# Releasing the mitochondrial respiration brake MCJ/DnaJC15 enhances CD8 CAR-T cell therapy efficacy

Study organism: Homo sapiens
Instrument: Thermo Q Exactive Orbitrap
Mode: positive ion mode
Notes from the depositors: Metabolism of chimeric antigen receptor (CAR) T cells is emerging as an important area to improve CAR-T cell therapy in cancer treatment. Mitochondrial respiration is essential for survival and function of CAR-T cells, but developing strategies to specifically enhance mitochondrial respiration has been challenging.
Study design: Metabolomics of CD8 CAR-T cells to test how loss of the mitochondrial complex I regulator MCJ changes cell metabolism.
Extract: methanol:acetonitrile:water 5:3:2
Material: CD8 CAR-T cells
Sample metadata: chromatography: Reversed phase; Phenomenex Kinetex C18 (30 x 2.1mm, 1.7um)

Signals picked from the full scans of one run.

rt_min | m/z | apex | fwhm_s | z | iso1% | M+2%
0.61 | 301.162 | 1.1e5 | 1 | - | - | -
0.61 | 181.122 | 8.6e4 | 6 | - | - | -
0.61 | 111.519 | 8.2e4 | 9 | - | - | -
0.61 | 122.547 | 7.4e4 | 5 | - | - | -
0.61 | 142.948 | 7.3e4 | 6 | - | - | -
0.61 | 185.024 | 7.1e4 | 5 | - | - | -
0.61 | 127.967 | 6.3e4 | 6 | - | - | -
0.61 | 318.887 | 6.1e4 | 5 | - | - | -
0.61 | 209.946 | 5.5e4 | 5 | - | - | -
0.61 | 318.228 | 5.3e4 | 3 | - | - | -
0.61 | 193.122 | 5.1e4 | 8 | - | - | -
0.61 | 192.062 | 4.6e4 | 4 | - | - | -
0.61 | 253.143 | 4.4e4 | 4 | - | - | -
0.61 | 234.928 | 4.2e4 | 4 | - | - | -
0.61 | 261.918 | 4.2e4 | 4 | - | - | -
0.61 | 195.006 | 4.0e4 | 4 | - | - | -
0.61 | 219.138 | 3.8e4 | 8 | - | - | -
0.61 | 152.071 | 3.6e4 | 5 | - | - | -
0.61 | 86.096 | 3.3e4 | 8 | - | - | -
0.61 | 193.974 | 3.3e4 | 5 | - | - | -
0.61 | 380.164 | 2.2e5 | 1 | - | - | -
0.61 | 101.060 | 1.5e5 | 5 | - | - | -
0.61 | 201.991 | 8.1e4 | 5 | - | - | -
0.61 | 195.994 | 8.1e4 | 7 | - | - | -
0.61 | 352.233 | 7.7e4 | 3 | - | - | -
0.61 | 199.133 | 6.2e4 | 3 | - | - | -
0.61 | 237.149 | 5.1e4 | 5 | - | - | -
0.61 | 316.248 | 4.5e4 | 3 | - | - | -
0.61 | 124.076 | 4.4e4 | 2 | - | - | -
0.61 | 253.972 | 3.8e4 | 4 | - | - | -
0.61 | 145.035 | 3.8e4 | 4 | - | - | -
0.61 | 159.117 | 3.7e4 | 5 | - | - | -
0.61 | 212.946 | 3.5e4 | 3 | - | - | -
0.61 | 376.233 | 3.5e4 | 3 | - | - | -
0.61 | 122.096 | 3.4e4 | 5 | - | - | -
0.61 | 224.996 | 3.2e4 | 2 | - | - | -
0.61 | 374.254 | 3.1e4 | 3 | - | - | -
0.62 | 427.267 | 2.2e5 | 3 | - | - | -
0.62 | 687.215 | 2.0e5 | 4 | 1 | 42 | -
0.62 | 387.274 | 1.2e5 | 3 | - | - | -
